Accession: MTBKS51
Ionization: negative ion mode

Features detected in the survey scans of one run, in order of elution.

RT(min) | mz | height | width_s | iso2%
16.50 | 141.928 | 1.1e1 | 6 | -
16.50 | 216.861 | 8.7e0 | 4 | -
16.50 | 120.898 | 7.1e0 | 3 | -
16.51 | 325.180 | 1.9e1 | 4 | -
16.51 | 682.512 | 1.0e1 | 4 | -
16.51 | 308.762 | 8.1e0 | 5 | -
16.52 | 125.929 | 2.6e1 | 14 | -
16.52 | 195.812 | 2.4e1 | 9 | -
16.52 | 199.804 | 1.4e1 | 4 | -
16.52 | 904.644 | 5.1e0 | 3 | -
16.53 | 293.184 | 2.5e1 | 5 | -
16.53 | 457.310 | 8.8e0 | 4 | -
16.54 | 902.696 | 2.6e1 | 5 | -
16.54 | 509.336 | 2.6e1 | 4 | -
16.55 | 120.999 | 2.3e1 | 4 | -
16.56 | 197.806 | 2.3e1 | 5 | -
16.56 | 712.505 | 1.6e1 | 5 | -
16.56 | 182.992 | 1.4e1 | 4 | -
16.56 | 574.424 | 1.0e1 | 3 | -
16.56 | 145.931 | 8.1e0 | 9 | -
16.57 | 697.518 | 1.7e1 | 4 | -
16.57 | 1001.275 | 1.3e1 | 4 | -
16.57 | 118.930 | 1.2e1 | 10 | -
16.57 | 757.448 | 9.1e0 | 5 | -
16.57 | 132.867 | 8.9e0 | 8 | -
16.57 | 596.239 | 8.7e0 | 5 | -
16.57 | 102.942 | 1.5e1 | 8 | -
16.59 | 198.867 | 1.1e1 | 3 | -
16.59 | 727.534 | 6.5e0 | 5 | -
16.60 | 573.433 | 3.3e1 | 7 | -
16.60 | 691.534 | 1.8e1 | 9 | -
16.60 | 904.654 | 5.1e0 | 4 | -
16.61 | 759.612 | 2.1e1 | 6 | -
16.61 | 481.329 | 1.5e1 | 5 | -
16.61 | 687.496 | 6.1e0 | 6 | -
16.62 | 465.333 | 2.9e1 | 8 | -
16.62 | 263.169 | 2.9e1 | 14 | -
16.62 | 325.187 | 2.5e1 | 3 | -
16.62 | 639.465 | 7.2e0 | 6 | -
16.63 | 406.279 | 2.9e1 | 8 | -
16.63 | 681.527 | 2.7e1 | 7 | -
16.63 | 236.823 | 1.4e1 | 5 | -
16.65 | 169.878 | 7.3e0 | 5 | -
16.65 | 710.556 | 7.1e0 | 7 | -
16.66 | 195.814 | 2.1e1 | 4 | -
16.67 | 457.312 | 7.1e0 | 7 | -
16.67 | 368.977 | 6.1e0 | 4 | -
16.68 | 325.193 | 2.3e1 | 3 | -
16.68 | 197.812 | 2.1e1 | 5 | -
16.68 | 132.995 | 9.1e0 | 3 | -
16.69 | 218.828 | 3.1e1 | 17 | -
16.69 | 201.858 | 3.1e1 | 10 | -
16.69 | 114.937 | 1.5e1 | 11 | -
16.69 | 441.265 | 7.1e0 | 4 | -
16.70 | 184.869 | 2.1e1 | 4 | -
16.70 | 795.463 | 1.6e1 | 4 | -
16.70 | 264.162 | 7.3e0 | 4 | -
16.72 | 902.701 | 2.2e1 | 4 | -
16.72 | 202.863 | 1.3e1 | 8 | -
16.72 | 219.831 | 1.3e1 | 4 | -
16.73 | 113.929 | 3.7e1 | 6 | -
16.73 | 479.346 | 1.1e1 | 7 | -
16.73 | 145.927 | 9.1e0 | 7 | -
16.74 | 760.619 | 1.9e1 | 7 | -
16.75 | 613.439 | 1.2e1 | 3 | -
16.75 | 486.301 | 1.1e1 | 5 | -
16.77 | 236.817 | 1.7e1 | 4 | -
16.77 | 233.168 | 1.0e1 | 6 | -
16.77 | 808.648 | 1.0e1 | 4 | -
16.77 | 682.549 | 9.1e0 | 4 | -
16.78 | 916.603 | 2.9e1 | 2 | -
16.78 | 713.187 | 2.5e1 | 7 | -
16.78 | 144.927 | 3.1e1 | 7 | -
16.78 | 692.528 | 1.3e1 | 4 | -
16.79 | 759.629 | 2.0e1 | 5 | -
16.79 | 573.441 | 1.8e1 | 2 | -
16.80 | 653.502 | 1.1e1 | 5 | -
16.80 | 482.343 | 9.8e0 | 4 | -
16.81 | 925.243 | 3.4e1 | 15 | -
16.81 | 902.696 | 2.0e1 | 8 | -
16.81 | 711.519 | 1.3e1 | 6 | -
16.81 | 118.900 | 1.1e1 | 6 | -
16.81 | 277.155 | 6.2e0 | 5 | -
16.82 | 692.546 | 1.2e1 | 3 | -
16.83 | 293.184 | 2.0e1 | 4 | -
16.83 | 223.033 | 6.1e0 | 4 | -
16.84 | 114.942 | 7.1e0 | 4 | -
16.84 | 681.536 | 2.2e1 | 5 | -
16.84 | 325.187 | 2.1e1 | 3 | -
16.84 | 691.527 | 1.9e1 | 9 | -
16.84 | 491.333 | 6.1e0 | 4 | -
16.85 | 466.335 | 2.1e1 | 3 | -
16.85 | 714.184 | 1.5e1 | 6 | -
16.86 | 682.520 | 1.3e1 | 5 | -
16.87 | 236.818 | 1.8e1 | 10 | -
16.87 | 395.250 | 1.0e1 | 5 | -
16.87 | 480.351 | 7.1e0 | 4 | -
16.88 | 485.283 | 2.6e1 | 5 | -
16.88 | 765.568 | 7.5e0 | 4 | -
16.88 | 162.835 | 6.6e0 | 4 | -
16.89 | 713.177 | 2.6e1 | 5 | -
16.89 | 263.174 | 2.0e1 | 3 | -
16.90 | 684.513 | 2.1e1 | 6 | -
16.90 | 216.849 | 1.4e1 | 4 | -
16.90 | 859.586 | 7.1e0 | 5 | -
16.91 | 627.438 | 6.1e0 | 6 | -
16.93 | 705.478 | 1.1e1 | 5 | -
16.93 | 637.168 | 1.1e1 | 4 | -
16.93 | 692.543 | 8.1e0 | 4 | -
16.94 | 102.935 | 1.3e1 | 8 | -
16.96 | 264.168 | 1.1e1 | 5 | -
16.97 | 713.198 | 2.1e1 | 5 | -
16.97 | 132.990 | 9.4e0 | 4 | -
16.97 | 441.257 | 7.9e0 | 3 | -
16.98 | 751.610 | 8.1e0 | 3 | -
16.98 | 948.225 | 5.1e0 | 5 | -
16.99 | 452.326 | 2.0e1 | 7 | -
17.00 | 808.468 | 1.5e1 | 4 | -
17.00 | 682.552 | 1.1e1 | 5 | -
17.02 | 759.623 | 3.5e1 | 7 | -
17.02 | 714.198 | 1.4e1 | 5 | -
17.03 | 691.547 | 2.4e1 | 10 | -
17.03 | 795.595 | 2.3e1 | 6 | -
17.03 | 219.832 | 1.9e1 | 5 | -
17.03 | 797.608 | 1.8e1 | 4 | -
17.03 | 178.847 | 1.4e1 | 7 | -
17.03 | 195.810 | 1.4e1 | 5 | -
17.03 | 299.262 | 6.1e0 | 3 | -
17.04 | 132.905 | 2.2e1 | 4 | -
17.04 | 132.870 | 2.1e1 | 5 | -
17.04 | 114.939 | 1.8e1 | 6 | -
17.04 | 245.155 | 9.1e0 | 7 | -
17.04 | 176.844 | 9.1e0 | 8 | -
17.04 | 983.587 | 8.1e0 | 7 | -
17.06 | 263.167 | 2.9e1 | 11 | -
17.06 | 541.430 | 2.1e1 | 8 | -
17.06 | 931.637 | 8.1e0 | 5 | -
17.06 | 220.828 | 3.1e1 | 6 | -
17.06 | 222.848 | 2.2e1 | 6 | -
17.06 | 453.408 | 1.7e1 | 3 | -
17.07 | 807.633 | 3.2e1 | 4 | -
17.07 | 715.194 | 1.3e1 | 7 | -
17.07 | 120.899 | 1.1e1 | 22 | -
17.08 | 654.499 | 9.1e0 | 6 | -
17.09 | 1119.854 | 1.1e1 | 4 | -
17.09 | 668.519 | 9.1e0 | 2 | -
17.09 | 145.921 | 8.1e0 | 8 | -
17.10 | 627.457 | 1.5e1 | 4 | -
17.10 | 747.504 | 6.1e0 | 3 | -
17.10 | 113.989 | 5.1e0 | 3 | -
17.11 | 684.516 | 2.1e1 | 4 | -
17.11 | 837.475 | 1.4e1 | 2 | -
17.11 | 692.537 | 1.4e1 | 6 | -
17.11 | 312.846 | 1.1e1 | 4 | -
17.12 | 223.847 | 8.1e0 | 4 | -
17.13 | 759.621 | 2.8e1 | 4 | -
17.14 | 807.625 | 3.5e1 | 5 | -
17.14 | 917.705 | 1.4e1 | 5 | -
17.14 | 102.939 | 1.0e1 | 7 | -
17.15 | 483.346 | 3.5e1 | 6 | -
17.15 | 571.376 | 1.8e1 | 5 | -
17.15 | 727.492 | 8.1e0 | 5 | -
17.16 | 613.406 | 8.1e0 | 4 | -
17.16 | 309.171 | 6.1e0 | 4 | -
17.17 | 137.895 | 1.8e1 | 11 | -
17.17 | 222.839 | 1.7e1 | 3 | -
17.18 | 198.867 | 1.3e1 | 4 | -
17.18 | 132.868 | 1.3e1 | 4 | -
17.18 | 339.208 | 1.0e1 | 3 | -
17.19 | 637.159 | 1.4e1 | 7 | -
17.19 | 751.593 | 9.4e0 | 5 | -
17.20 | 527.456 | 3.2e1 | 8 | -
17.20 | 760.605 | 2.0e1 | 4 | -
17.20 | 195.818 | 1.7e1 | 5 | -
17.20 | 137.891 | 1.5e1 | 5 | -
17.20 | 723.550 | 1.2e1 | 4 | -
17.20 | 981.573 | 1.0e1 | 4 | -
17.21 | 102.935 | 1.8e1 | 4 | -
17.21 | 523.354 | 1.0e1 | 5 | -
17.21 | 715.541 | 8.1e0 | 7 | -
17.21 | 529.290 | 6.5e0 | 4 | -
17.21 | 948.222 | 5.1e0 | 4 | -
17.21 | 509.372 | 5.1e0 | 4 | -
17.22 | 763.587 | 1.4e1 | 6 | -
17.22 | 150.891 | 1.4e1 | 14 | -
17.22 | 311.167 | 6.1e0 | 6 | -
17.22 | 869.490 | 4.9e0 | 4 | -
17.23 | 713.189 | 2.3e1 | 4 | -
17.23 | 202.861 | 1.8e1 | 5 | -
17.23 | 710.555 | 1.3e1 | 5 | -
17.23 | 833.627 | 6.1e0 | 3 | -
17.24 | 697.497 | 2.9e1 | 7 | -
17.24 | 293.180 | 1.3e1 | 6 | -
17.24 | 529.446 | 7.1e0 | 5 | -
17.25 | 201.861 | 2.9e1 | 6 | -
17.25 | 618.978 | 6.5e0 | 2 | -
17.26 | 473.275 | 2.0e1 | 5 | -
17.26 | 325.195 | 1.9e1 | 6 | -
17.26 | 238.833 | 1.1e1 | 6 | -
17.26 | 118.928 | 1.1e1 | 4 | -
17.27 | 120.898 | 1.5e1 | 4 | -
17.27 | 312.841 | 1.0e1 | 3 | -
17.28 | 695.555 | 2.2e1 | 4 | -
17.28 | 222.843 | 2.0e1 | 10 | -
17.28 | 905.705 | 6.1e0 | 4 | -
17.28 | 808.641 | 1.8e1 | 5 | -
17.28 | 150.889 | 1.6e1 | 8 | -
17.28 | 195.812 | 1.4e1 | 4 | -
17.28 | 915.689 | 1.2e1 | 2 | -
17.28 | 650.250 | 4.1e0 | 5 | -
17.29 | 655.478 | 1.4e1 | 5 | -
17.29 | 395.249 | 1.0e1 | 5 | -
17.30 | 145.929 | 1.1e1 | 4 | -
17.31 | 1119.837 | 1.1e1 | 5 | -
17.32 | 325.185 | 2.6e1 | 4 | -
17.32 | 339.210 | 1.3e1 | 5 | -
17.32 | 197.869 | 8.1e0 | 4 | -
17.33 | 437.341 | 2.4e1 | 6 | -
17.33 | 682.539 | 1.9e1 | 5 | -
17.33 | 219.824 | 1.6e1 | 4 | -
17.33 | 137.892 | 1.5e1 | 5 | -
17.33 | 178.848 | 1.0e1 | 5 | -
17.33 | 577.455 | 8.3e0 | 7 | -
17.33 | 574.193 | 6.1e0 | 6 | -
17.34 | 759.616 | 2.9e1 | 4 | -
17.34 | 737.589 | 1.6e1 | 5 | -
17.34 | 917.683 | 1.3e1 | 7 | -
17.35 | 125.931 | 1.5e1 | 8 | -
17.36 | 681.542 | 3.4e1 | 4 | -
17.36 | 473.274 | 1.5e1 | 5 | -
17.37 | 437.352 | 2.1e1 | 4 | -
17.37 | 789.204 | 1.3e1 | 4 | -
17.37 | 739.515 | 7.1e0 | 4 | -
17.38 | 685.567 | 8.1e0 | 5 | -
17.39 | 263.165 | 3.3e1 | 12 | -
17.39 | 184.864 | 2.5e1 | 8 | -
17.39 | 160.842 | 1.9e1 | 5 | -
17.39 | 150.895 | 1.5e1 | 10 | -
17.39 | 712.526 | 9.3e0 | 4 | -
17.39 | 869.624 | 9.1e0 | 4 | -
17.39 | 682.525 | 2.6e1 | 10 | -
17.39 | 132.994 | 7.1e0 | 3 | -
17.40 | 235.819 | 1.2e1 | 5 | -
17.41 | 118.902 | 3.2e1 | 24 | -
17.41 | 452.353 | 2.6e1 | 5 | -
17.41 | 197.810 | 1.9e1 | 8 | -
17.41 | 808.623 | 1.7e1 | 5 | -
17.41 | 917.658 | 1.3e1 | 4 | -
17.43 | 132.905 | 2.6e1 | 7 | -
17.43 | 263.161 | 2.2e1 | 4 | -
17.43 | 293.180 | 1.3e1 | 5 | -
17.43 | 102.933 | 1.3e1 | 6 | -
17.43 | 794.511 | 1.1e1 | 4 | -
17.44 | 886.675 | 9.1e0 | 5 | -
17.44 | 201.859 | 3.1e1 | 9 | -
17.44 | 760.623 | 2.0e1 | 5 | -
17.45 | 807.635 | 3.4e1 | 10 | -
17.45 | 670.507 | 1.9e1 | 6 | -
17.45 | 668.517 | 1.6e1 | 6 | -
17.45 | 162.840 | 1.0e1 | 5 | -
17.45 | 714.520 | 1.0e1 | 5 | -
17.45 | 775.533 | 9.1e0 | 3 | -
17.46 | 263.169 | 2.8e1 | 6 | -
17.46 | 114.934 | 1.4e1 | 6 | -
17.48 | 925.240 | 3.0e1 | 8 | -
17.48 | 696.562 | 2.3e1 | 3 | -
17.48 | 220.823 | 1.4e1 | 5 | -
17.49 | 695.545 | 3.2e1 | 8 | -
17.49 | 691.536 | 2.4e1 | 6 | -
17.50 | 915.655 | 2.7e1 | 4 | -
17.50 | 886.684 | 1.6e1 | 3 | -
17.50 | 202.859 | 1.2e1 | 7 | -
17.50 | 585.404 | 1.2e1 | 4 | -
17.50 | 120.900 | 1.1e1 | 3 | -
17.51 | 808.651 | 1.5e1 | 5 | -
17.51 | 118.928 | 1.3e1 | 5 | -
17.52 | 681.503 | 2.5e1 | 5 | -
17.52 | 325.186 | 2.2e1 | 4 | -
17.53 | 697.507 | 3.3e1 | 5 | -
17.53 | 339.206 | 1.6e1 | 8 | -
17.53 | 763.561 | 1.5e1 | 6 | -
17.53 | 1120.876 | 1.0e1 | 3 | -
17.53 | 682.525 | 9.1e0 | 4 | -
17.53 | 618.969 | 7.1e0 | 3 | -
17.54 | 113.992 | 4.1e0 | 3 | -
17.55 | 917.674 | 2.5e1 | 4 | -
17.55 | 235.825 | 1.8e1 | 18 | -
17.55 | 263.167 | 3.1e1 | 5 | -
17.55 | 727.478 | 1.4e1 | 8 | -
17.56 | 885.682 | 2.4e1 | 7 | -
17.56 | 926.253 | 1.9e1 | 4 | -
17.56 | 145.921 | 8.1e0 | 4 | -
17.56 | 927.243 | 7.1e0 | 4 | -
17.57 | 397.337 | 1.0e1 | 2 | -
17.57 | 167.001 | 5.1e0 | 5 | -
17.60 | 691.530 | 3.3e1 | 10 | -
17.60 | 146.972 | 6.1e0 | 4 | -
17.61 | 225.801 | 2.9e1 | 6 | -
17.61 | 325.192 | 2.5e1 | 3 | -
17.61 | 671.515 | 1.9e1 | 5 | -
17.61 | 102.937 | 1.8e1 | 9 | -
17.61 | 265.147 | 9.9e0 | 3 | -
17.61 | 823.608 | 6.1e0 | 4 | -
17.61 | 696.565 | 2.1e1 | 4 | -
17.61 | 915.648 | 2.1e1 | 5 | -
17.61 | 437.357 | 1.6e1 | 4 | -
17.62 | 572.437 | 3.5e1 | 12 | -
17.62 | 760.627 | 2.1e1 | 5 | -
17.62 | 339.200 | 1.6e1 | 3 | -
17.63 | 127.898 | 1.1e1 | 4 | -
17.63 | 132.923 | 1.0e1 | 4 | -
17.63 | 903.688 | 7.1e0 | 6 | -
17.64 | 118.906 | 3.3e1 | 4 | -
17.64 | 479.332 | 1.9e1 | 5 | -
17.64 | 137.895 | 1.6e1 | 4 | -
17.64 | 527.410 | 8.1e0 | 9 | -
17.65 | 763.583 | 2.0e1 | 5 | -
17.67 | 759.622 | 3.7e1 | 14 | -
17.67 | 222.842 | 1.7e1 | 5 | -
17.67 | 102.959 | 1.1e1 | 5 | -
17.68 | 901.700 | 1.8e1 | 5 | -
17.68 | 796.591 | 1.2e1 | 3 | -
17.69 | 885.682 | 1.3e1 | 3 | -
17.69 | 939.700 | 5.1e0 | 4 | -
17.70 | 125.928 | 3.1e1 | 14 | -
17.70 | 681.522 | 2.4e1 | 3 | -
17.70 | 723.583 | 2.3e1 | 4 | -
17.70 | 118.900 | 2.1e1 | 9 | -
17.70 | 201.858 | 1.7e1 | 4 | -
17.70 | 692.561 | 1.2e1 | 4 | -
17.71 | 467.335 | 2.6e1 | 4 | -
17.71 | 125.936 | 1.9e1 | 8 | -
17.72 | 695.552 | 2.8e1 | 3 | -
17.72 | 577.459 | 6.3e0 | 5 | -
17.72 | 150.891 | 1.2e1 | 11 | -
17.72 | 714.168 | 1.1e1 | 4 | -
17.73 | 926.245 | 1.3e1 | 10 | -
17.74 | 263.167 | 2.4e1 | 5 | -
17.74 | 915.635 | 1.5e1 | 3 | -
17.74 | 655.516 | 1.1e1 | 3 | -
17.74 | 349.211 | 1.0e1 | 3 | -
17.74 | 627.447 | 7.7e0 | 4 | -
17.75 | 685.508 | 1.3e1 | 4 | -
17.76 | 214.839 | 1.6e1 | 3 | -
17.76 | 132.904 | 1.2e1 | 3 | -
17.76 | 899.690 | 9.7e0 | 5 | -
17.77 | 1013.616 | 2.2e1 | 5 | -
17.77 | 202.866 | 1.2e1 | 5 | -
17.77 | 463.244 | 1.1e1 | 3 | -
17.77 | 755.577 | 1.0e1 | 5 | -
17.87 | 299.729 | 2.0e1 | 3 | -
17.88 | 118.902 | 2.9e1 | 2 | -
17.88 | 123.879 | 1.1e1 | 4 | -
17.88 | 165.848 | 1.8e1 | 4 | -
17.89 | 129.872 | 2.8e1 | 4 | -
17.90 | 157.867 | 3.4e1 | 5 | -
17.90 | 122.897 | 3.4e1 | 7 | -
17.90 | 780.484 | 1.6e1 | 4 | -
17.90 | 123.902 | 1.5e1 | 5 | -
17.91 | 137.008 | 3.6e1 | 3 | -
17.91 | 281.772 | 2.4e1 | 3 | -
17.92 | 112.988 | 3.5e1 | 3 | -
17.93 | 663.611 | 2.6e1 | 4 | -
17.94 | 342.822 | 3.3e1 | 5 | -
17.94 | 252.835 | 3.2e1 | 5 | -
17.94 | 135.905 | 3.0e1 | 8 | -
17.94 | 332.811 | 2.3e1 | 4 | -
17.94 | 640.612 | 1.7e1 | 4 | -
17.94 | 667.607 | 1.6e1 | 4 | -
17.94 | 659.642 | 1.4e1 | 5 | -
17.94 | 576.709 | 1.4e1 | 4 | -
17.94 | 100.915 | 1.4e1 | 4 | -
17.94 | 138.909 | 2.9e1 | 7 | -
17.94 | 369.760 | 1.8e1 | 6 | -
17.94 | 441.685 | 1.1e1 | 5 | -
17.95 | 539.727 | 2.5e1 | 3 | -
17.95 | 693.607 | 2.2e1 | 5 | -
17.95 | 542.735 | 1.2e1 | 5 | -
17.96 | 527.685 | 2.3e1 | 4 | -
17.96 | 230.871 | 2.0e1 | 13 | -
17.96 | 303.867 | 1.5e1 | 4 | -
17.96 | 387.807 | 1.2e1 | 6 | -
17.97 | 127.872 | 2.5e1 | 3 | -
17.97 | 634.626 | 2.3e1 | 3 | -
17.97 | 260.865 | 2.0e1 | 6 | -
17.97 | 835.548 | 1.8e1 | 9 | -
17.97 | 171.883 | 1.6e1 | 9 | -
17.98 | 560.692 | 3.7e1 | 9 | -
17.98 | 661.612 | 2.5e1 | 4 | -
17.99 | 742.572 | 2.3e1 | 4 | -
17.99 | 435.726 | 2.1e1 | 5 | -
17.99 | 118.943 | 1.8e1 | 3 | -
17.99 | 751.586 | 1.2e1 | 7 | -
17.99 | 608.655 | 1.2e1 | 5 | -
17.99 | 103.921 | 3.0e1 | 12 | -
17.99 | 480.732 | 2.9e1 | 5 | -
17.99 | 421.799 | 2.5e1 | 5 | -
17.99 | 335.792 | 2.5e1 | 5 | -
17.99 | 129.884 | 2.4e1 | 5 | -
17.99 | 720.628 | 2.2e1 | 7 | -
